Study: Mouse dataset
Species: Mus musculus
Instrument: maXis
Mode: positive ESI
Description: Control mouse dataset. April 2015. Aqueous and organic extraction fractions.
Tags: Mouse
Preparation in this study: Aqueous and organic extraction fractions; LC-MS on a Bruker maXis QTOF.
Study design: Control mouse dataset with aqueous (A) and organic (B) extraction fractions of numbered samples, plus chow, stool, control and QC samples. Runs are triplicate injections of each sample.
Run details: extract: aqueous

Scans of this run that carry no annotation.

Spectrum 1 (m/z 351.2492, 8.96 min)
105.0656	7
124.9925	7
129.9922	7
131.0085	7
135.9750	7
136.9340	10
143.0811	7
152.9957	7
165.9720	7
179.0393	8
217.0112	11
280.9443	7
289.7318	7
292.0976	8
299.1054	7
304.0095	7
327.1760	10
351.2483	100

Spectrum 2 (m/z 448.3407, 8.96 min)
105.0698	17
119.0860	11
121.1003	24
124.1151	9
133.1021	12
135.1166	14
144.1025	25
145.1004	12
147.1177	12
157.1026	13
175.1488	14
184.0715	14
189.1648	10
199.0603	11
203.1723	13
269.2210	18
331.7147	10
448.3410	100

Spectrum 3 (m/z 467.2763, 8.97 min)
95.0920	12
97.1060	8
98.9851	10
155.0108	26
173.0148	12
173.1501	7
184.0770	8
233.9712	8
240.2411	9
253.2502	8
261.1217	8
296.2920	32
313.2718	23
327.2881	100
328.0383	8
328.2905	31
337.1978	7
422.4953	7

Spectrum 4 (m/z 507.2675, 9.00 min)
98.9834	7
104.1101	13
136.9314	9
155.0075	11
166.0589	7
173.0261	7
176.9941	27
184.0725	100
195.0026	38
313.2726	31
314.2761	13
327.2867	10
337.2708	26
415.2194	8
416.2331	7
475.2020	8
492.3470	9
507.2607	24

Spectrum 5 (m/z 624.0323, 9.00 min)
290.9247	1
331.9552	2
351.9607	2
393.9698	5
413.9751	2
415.9719	2
455.9868	3
475.9925	3
477.9879	5
540.0048	14
541.0112	2
558.0161	4
622.0288	100
624.0323	3

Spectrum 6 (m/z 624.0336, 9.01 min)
289.9420	1
331.9543	1
351.9605	2
393.9688	3
413.9760	2
415.9738	2
455.9854	2
475.9910	4
477.9893	4
540.0048	12
541.0076	1
558.0151	5
622.0280	100
624.0329	3

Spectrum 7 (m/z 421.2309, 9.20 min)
115.0457	9
146.9828	43
163.0720	10
203.0447	9
221.0543	36
268.0851	11
321.1412	28
322.1335	13
328.1574	12
329.0016	10
332.2331	11
334.8646	10
335.1850	11
337.2008	10
355.2191	12
365.1709	11
419.1921	9
421.2272	100

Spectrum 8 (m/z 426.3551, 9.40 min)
112.9930	9
135.1162	19
144.1026	14
153.1280	11
157.0483	8
163.1396	7
184.0730	9
243.0532	8
247.2383	9
255.1532	8
265.2502	8
283.1898	8
297.2041	10
303.1989	10
324.3293	11
367.2820	19
368.2793	7
426.3577	100

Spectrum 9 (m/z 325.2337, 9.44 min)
104.1100	20
118.9234	18
136.9304	100
154.9415	44
163.0118	15
174.9397	18
180.9559	15
184.0729	54
192.9525	38
198.9726	19
210.9662	32
220.8718	16
228.9748	15
229.9693	25
240.0282	15
247.9834	16
323.2262	20
325.2365	14

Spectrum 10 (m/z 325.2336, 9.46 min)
104.1063	19
112.9914	21
118.9210	32
125.0008	31
136.9305	100
139.0319	20
154.9409	93
162.9491	21
172.9534	32
184.0726	49
185.0811	22
192.9584	62
198.9696	27
208.0042	17
210.9685	59
240.1003	19
246.9878	25
277.1456	17

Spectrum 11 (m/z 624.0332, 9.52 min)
289.9417	1
331.9519	1
351.9588	2
393.9688	2
413.9745	1
415.9713	2
455.9868	2
457.9824	1
475.9925	2
477.9859	5
540.0056	13
541.0073	2
558.0149	4
622.0285	100
624.0301	2

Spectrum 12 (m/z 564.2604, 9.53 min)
136.9286	19
187.1065	16
192.9536	13
210.9698	18
228.9771	17
234.8728	11
267.1737	12
272.0819	12
341.2941	11
435.6745	13
459.2117	27
477.2267	21
478.2314	13
495.2365	42
502.8789	14
534.2516	21
561.3953	100
562.4001	79

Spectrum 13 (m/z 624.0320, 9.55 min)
331.9537	2
351.9630	1
393.9716	3
413.9761	2
415.9713	2
455.9833	2
457.9817	1
475.9935	3
477.9902	5
540.0043	11
541.0085	2
558.0164	4
622.0286	100
624.0359	2

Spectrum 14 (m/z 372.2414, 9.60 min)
107.0840	18
112.0315	13
112.9908	17
131.0022	55
149.0122	19
167.0280	12
187.1555	12
196.1111	38
213.9583	13
223.0470	16
254.9246	19
258.9042	14
258.9939	13
299.9975	16
311.9432	14
317.1769	100
318.1794	15
335.1880	56

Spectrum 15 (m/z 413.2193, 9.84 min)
116.0620	13
131.0062	14
134.8657	12
136.9306	13
191.1050	18
233.9682	13
250.1099	13
293.1765	100
294.1848	18
299.0092	13
311.1877	49
312.1935	15
321.2007	12
329.2023	41
331.2086	14
341.1530	12
347.0170	12
352.8732	13

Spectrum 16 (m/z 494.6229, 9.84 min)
104.1056	16
136.9422	10
147.0819	11
184.0723	100
263.1131	11
293.1795	22
311.1873	18
312.2006	17
316.9950	10
321.2150	14
329.2012	13
353.1948	12
355.3163	23
356.3210	12
398.2834	10
402.0377	11
414.9573	10
462.2727	10

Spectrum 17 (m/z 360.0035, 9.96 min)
105.0662	12
133.0292	17
149.0265	11
155.0367	12
201.9346	13
203.1809	11
210.8981	11
217.9299	13
254.0533	11
255.1870	12
286.1051	13
293.1601	11
315.1641	100
316.1741	22
319.2081	13
333.1671	24
338.2026	11
353.9657	11

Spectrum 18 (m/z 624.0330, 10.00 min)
331.9529	2
351.9583	2
393.9691	3
413.9756	2
415.9726	2
455.9878	3
457.9835	1
475.9906	4
477.9884	5
540.0062	15
541.0076	2
558.0135	4
622.0284	100
624.0342	3

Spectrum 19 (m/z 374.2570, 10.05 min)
95.0848	16
107.0854	7
109.0988	7
112.0274	24
112.9911	7
123.1158	6
131.0009	100
149.0120	16
197.1177	18
206.1221	9
223.0485	13
243.1414	9
263.2350	13
319.1929	62
320.1975	15
337.2037	91
338.2053	28
355.2170	7

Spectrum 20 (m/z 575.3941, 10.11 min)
112.0275	14
131.0022	31
143.0907	13
149.0113	9
184.0970	12
197.1176	19
206.1245	9
209.1179	23
221.1178	100
259.0280	9
337.2012	20
343.1963	9
367.1968	17
374.2556	9
386.2517	12
386.7564	10
398.2558	22
398.7575	19

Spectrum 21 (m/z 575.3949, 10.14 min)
131.0003	60
147.1160	17
149.0125	15
175.0923	21
197.1185	30
209.1182	100
221.1186	78
222.1201	18
263.2323	18
320.2039	15
337.2025	22
343.1899	32
367.1947	26
374.2591	18
386.2516	23
386.7597	17
398.2552	64
398.7583	28

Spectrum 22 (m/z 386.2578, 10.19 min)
98.9753	24
105.0689	21
119.0855	17
131.0011	100
149.0117	34
163.0956	68
172.0982	93
181.1040	41
209.1183	81
319.1932	56
320.1931	18
337.2054	80
338.2112	18
343.1935	63
344.1925	21
361.2061	21
362.2047	18
379.2185	17

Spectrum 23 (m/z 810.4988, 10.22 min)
184.0752	10
228.9993	9
319.1937	96
320.1969	23
337.2032	100
338.2069	18
339.2029	8
343.1957	16
355.2144	11
361.2067	9
393.2296	76
394.2336	19
405.2286	8
417.2294	10
453.2330	9
455.2189	10
456.2247	99
457.2246	27

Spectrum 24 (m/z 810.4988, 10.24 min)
136.0788	8
184.0704	9
319.1937	53
320.1971	13
335.1671	11
337.2034	73
338.2073	16
343.1929	28
355.2206	15
393.2286	64
394.2359	11
411.2079	10
412.1940	8
417.2260	7
453.2224	7
456.2247	100
457.2292	19
458.2333	10

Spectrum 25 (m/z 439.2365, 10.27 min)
109.0986	6
112.9972	6
156.9972	6
187.0658	6
211.1063	6
243.1062	7
257.2514	9
281.1468	9
303.1878	6
304.9994	6
313.2748	13
319.1940	90
320.1947	24
321.2061	8
337.2046	100
338.2089	31
355.2200	8
356.2122	10

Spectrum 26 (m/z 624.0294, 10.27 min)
331.9514	1
337.2029	1
351.9586	1
353.9527	1
393.9709	3
413.9784	2
415.9706	2
455.9865	2
475.9951	3
477.9892	4
540.0049	12
541.0068	2
558.0158	4
622.0280	100
624.0313	2

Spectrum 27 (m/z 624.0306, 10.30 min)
289.9406	2
319.1941	1
331.9521	1
337.2047	2
351.9592	2
393.9695	3
413.9758	2
415.9691	2
455.9848	2
457.9917	1
475.9940	3
477.9892	4
540.0061	12
541.0089	2
558.0174	4
622.0289	100
624.0317	3

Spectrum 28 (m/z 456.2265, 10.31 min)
128.9257	10
156.0909	10
167.0327	10
183.0643	16
185.0651	10
193.9913	15
205.0462	10
252.0842	10
319.1936	100
320.1940	30
321.2039	11
337.2045	83
338.2098	29
355.2206	12
377.1497	15
385.1790	14
421.2039	10
454.3833	12

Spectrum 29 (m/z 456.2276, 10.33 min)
115.0245	18
130.8651	18
149.0095	21
179.8606	18
193.0414	16
193.9899	17
209.1216	17
231.1397	21
295.0887	15
295.1962	48
296.1992	22
319.1922	92
320.1998	24
331.2146	18
337.2042	100
338.2112	38
344.9773	16
357.2460	24

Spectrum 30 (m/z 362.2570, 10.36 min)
112.0304	15
112.9909	13
119.0202	14
131.0006	62
149.0135	19
199.0613	11
223.0434	14
295.1920	17
313.2056	30
317.1785	100
318.1847	26
319.1913	28
320.1933	11
331.2138	20
335.1878	39
336.1921	11
337.2050	48
338.2164	11

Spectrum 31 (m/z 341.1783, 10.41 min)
95.0881	8
98.9781	8
119.0130	11
129.9901	9
131.0838	11
151.0440	9
171.0293	9
183.0353	13
183.1048	10
185.1267	9
205.0523	12
233.0813	17
269.1162	9
271.1376	9
295.1930	13
317.1765	18
333.2428	9
341.1773	100

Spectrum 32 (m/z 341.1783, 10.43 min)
104.0164	14
105.0072	16
111.9820	25
118.0517	16
119.0181	17
119.0941	17
131.0874	15
150.1755	15
159.9864	17
165.0231	16
184.0863	16
195.0069	15
211.0617	19
249.1667	17
269.1076	19
317.1733	16
331.2206	20
341.1777	100

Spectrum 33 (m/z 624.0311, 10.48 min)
289.9444	1
331.9526	2
351.9590	1
393.9702	2
413.9756	2
415.9736	2
455.9864	2
475.9922	2
477.9899	4
540.0052	11
541.0102	2
558.0170	3
622.0292	100
624.0328	2

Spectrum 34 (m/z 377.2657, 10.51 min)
109.1018	36
131.0043	46
147.0965	37
171.1224	45
174.9962	52
216.9837	59
232.9928	38
234.9954	69
237.1082	42
294.9348	39
317.1751	68
335.1805	41
336.1878	49
341.1851	39
347.7701	43
371.2843	40
375.2524	51
377.2608	100

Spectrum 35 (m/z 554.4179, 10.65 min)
112.0282	78
121.0335	8
131.0013	24
207.1315	13
223.0486	41
244.1499	100
265.2506	8
321.2079	37
339.2194	34
340.2205	15
357.2289	11
375.2621	14
375.7671	10
376.2729	72
376.7738	54
377.2738	16
378.2684	8
395.2408	11

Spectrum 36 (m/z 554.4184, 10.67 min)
112.0275	70
121.0339	9
131.0019	34
207.1326	14
223.0489	44
244.1499	100
245.1518	10
265.2504	11
319.1957	9
321.2092	27
339.2195	39
357.2276	14
375.2652	16
375.7634	10
376.2723	94
376.7740	41
377.2758	10
395.2400	10

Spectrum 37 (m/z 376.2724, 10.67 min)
103.0232	6
112.0282	47
112.9911	7
121.0329	10
121.1005	8
131.0010	62
135.1164	7
149.0126	22
223.0486	44
244.1478	20
245.1080	5
319.1953	6
321.2095	61
322.2137	23
337.2036	5
339.2201	100
340.2217	19
357.2290	13

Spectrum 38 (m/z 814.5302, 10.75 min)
184.0731	25
311.1088	8
319.1883	10
321.2113	49
337.2053	10
338.2130	8
339.2182	52
340.2170	16
367.1959	8
395.2444	34
396.2431	15
413.2586	8
457.2245	11
458.2415	100
459.2447	29
460.2533	8
468.2226	8
670.9300	8

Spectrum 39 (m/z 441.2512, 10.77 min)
115.0224	9
127.0098	8
130.9990	13
149.1286	8
164.0903	8
178.0186	13
209.1245	8
246.1412	10
319.1894	9
321.2082	100
322.2061	9
323.2127	9
337.2031	14
339.2193	80
340.2204	30
357.2306	37
378.2033	8
395.7418	9

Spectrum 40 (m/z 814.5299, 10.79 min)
136.0773	12
184.0699	53
195.0680	12
199.1062	16
237.1297	12
254.1169	13
321.2116	21
337.2002	18
339.2193	27
340.2262	21
357.2289	23
367.1944	68
368.1975	33
395.2410	15
451.2440	12
456.2151	14
458.2363	100
459.2383	21

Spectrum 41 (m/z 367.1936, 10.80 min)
97.9670	5
104.9999	9
119.0825	6
123.0076	6
124.0874	6
145.0316	7
152.0105	6
159.1128	5
161.1341	5
191.0347	6
192.0421	6
209.0510	7
219.0702	6
227.0604	6
237.0794	6
249.0752	7
329.2448	7
367.1942	100

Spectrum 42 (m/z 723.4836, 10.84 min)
130.1080	3
131.0894	3
150.1414	3
246.1474	3
285.1029	3
287.2948	3
367.1006	4
367.1934	100
368.1948	21
369.2002	11
370.2081	3
373.2111	8
379.2819	4
385.2067	3
439.2423	4
675.0605	3
701.4415	6
721.4901	4

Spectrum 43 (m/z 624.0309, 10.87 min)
331.9526	2
343.1920	9
344.1963	2
351.9585	1
361.2058	2
393.9689	3
413.9729	2
415.9719	2
455.9856	3
475.9922	3
477.9894	5
540.0055	12
541.0070	2
558.0162	4
622.0281	100
624.0318	3

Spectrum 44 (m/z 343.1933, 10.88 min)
110.9717	17
133.0982	10
160.0970	7
178.1156	10
189.1676	7
193.1547	8
210.0464	7
219.0675	10
245.1026	7
267.0891	7
303.2115	8
304.2165	9
319.1943	44
320.1902	10
321.2273	24
337.2045	40
338.2084	9
343.1928	100

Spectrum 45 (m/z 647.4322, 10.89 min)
135.1165	2
175.1470	2
327.2169	9
328.2198	3
343.1932	100
344.1963	31
345.1955	6
345.2286	2
347.2004	3
361.2033	23
362.2085	3
363.2052	3
367.1924	99
368.1948	27
369.1995	6
385.2054	3
629.4533	5
645.4031	4

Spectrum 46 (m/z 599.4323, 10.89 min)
185.0948	2
196.8873	2
234.1326	2
252.0272	2
296.1765	2
298.6752	2
319.1933	66
320.1971	20
321.2094	3
335.1900	2
337.2032	100
338.2069	27
338.2788	2
339.2070	4
343.1959	2
355.2166	14
356.2157	2
424.7689	2

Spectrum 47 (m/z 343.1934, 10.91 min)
93.0662	17
110.9785	15
111.9834	13
119.0846	13
133.1034	15
171.0301	23
172.0454	13
179.0313	13
271.1013	13
303.2129	14
319.1948	75
320.1939	22
321.2250	19
323.1887	13
337.2030	100
338.2019	23
339.1988	20
343.1919	83

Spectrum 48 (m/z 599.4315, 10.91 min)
163.0797	1
303.2199	1
318.7833	1
319.0513	2
319.1933	75
320.1974	15
321.2032	3
322.2288	1
337.2043	100
338.2063	19
339.2038	4
340.1798	1
341.3073	3
343.1953	1
355.2173	9
356.2141	2
357.2207	1
391.8355	1

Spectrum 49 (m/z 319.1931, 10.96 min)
95.0833	12
97.9688	15
100.9939	9
107.0865	10
110.9745	10
130.9971	9
133.1011	10
134.9489	10
135.0391	12
151.0743	10
167.0367	11
169.1018	10
171.0354	9
221.0879	11
223.0884	10
243.1371	10
245.2278	10
319.1936	100

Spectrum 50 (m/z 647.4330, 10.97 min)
151.1501	4
194.0630	3
319.1963	8
327.2156	11
333.1575	3
337.2058	5
343.1928	38
344.1975	8
345.2148	4
349.2091	3
361.2066	12
367.1925	100
368.1350	3
368.1947	22
369.1991	8
371.1822	3
385.2022	6
629.4586	4

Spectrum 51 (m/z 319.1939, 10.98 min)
95.0907	14
109.0986	9
110.9758	14
121.1028	10
133.0277	9
133.1024	12
135.1147	10
151.1331	11
161.1312	10
175.1410	11
189.1554	11
195.0624	11
228.1960	11
244.9436	12
257.0504	11
257.1130	14
268.1277	10
319.1929	100

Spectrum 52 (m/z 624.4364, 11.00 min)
289.9419	2
331.9518	3
343.1926	14
344.1965	3
351.9555	1
361.2029	2
373.9619	2
393.9671	3
413.9759	3
415.9717	1
455.9858	3
457.9812	1
475.9904	5
477.9874	5
540.0035	15
541.0078	2
558.0195	4
622.0286	100

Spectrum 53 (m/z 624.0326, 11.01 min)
331.9520	1
343.1929	6
344.1959	1
351.9610	1
361.2042	2
393.9688	3
413.9764	2
415.9730	1
455.9888	2
475.9942	3
477.9879	4
478.9885	1
540.0064	12
541.0073	2
558.0170	4
622.0292	100
624.0320	3

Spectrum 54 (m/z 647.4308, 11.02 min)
199.1867	6
287.2340	7
304.2144	6
319.1903	14
321.2187	7
327.2168	7
328.2180	10
337.2038	7
343.1931	41
344.1928	13
345.2056	6
351.2187	8
361.2129	11
367.1931	100
368.1978	10
369.2057	11
385.2079	7
385.2371	7

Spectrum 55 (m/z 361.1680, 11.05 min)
119.0158	16
142.9906	16
163.0542	14
165.0204	16
168.0346	13
170.9956	19
179.0330	15
183.0291	18
185.0065	18
218.9624	15
239.0968	15
251.0517	18
253.0802	15
319.1912	73
320.1983	34
337.2033	100
338.2085	64
339.2195	29

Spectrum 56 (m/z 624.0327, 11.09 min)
331.9529	1
343.1945	2
351.9621	1
393.9691	3
413.9761	2
415.9709	2
455.9855	3
475.9903	3
477.9886	6
540.0056	14
541.0067	2
558.0136	6
559.0208	1
622.0284	100
624.0314	3

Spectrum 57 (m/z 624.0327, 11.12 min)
331.9529	1
343.1940	1
393.9702	2
413.9772	2
415.9730	2
455.9873	2
475.9919	3
477.9860	6
540.0035	12
541.0078	2
558.0163	4
622.0286	100
624.0277	3

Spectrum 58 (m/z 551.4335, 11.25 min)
74.9064	14
105.0684	10
257.2434	30
295.1929	43
296.1952	17
313.2039	100
314.2018	14
315.2017	11
315.2294	11
321.2043	10
325.2116	10
331.2115	44
339.2311	12
347.1653	11
380.4633	10
417.3080	10
507.3611	11
549.4365	12

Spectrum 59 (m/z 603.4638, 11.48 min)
139.1544	4
228.1780	4
309.1205	4
319.1939	33
320.1890	6
321.2080	66
322.2095	18
323.2108	5
323.2395	5
325.2115	8
337.2028	25
338.2152	7
339.2197	100
340.2248	21
341.2221	6
355.2166	10
357.2297	22
358.2350	7

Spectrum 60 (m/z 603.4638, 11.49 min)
109.1049	3
145.1023	3
319.1930	18
320.1948	4
321.2085	67
322.2068	20
323.2119	4
336.9734	3
337.2064	22
339.2203	100
340.2223	27
341.2277	4
342.2214	4
355.2114	3
357.2289	23
358.2289	3
419.2293	3
433.4927	3
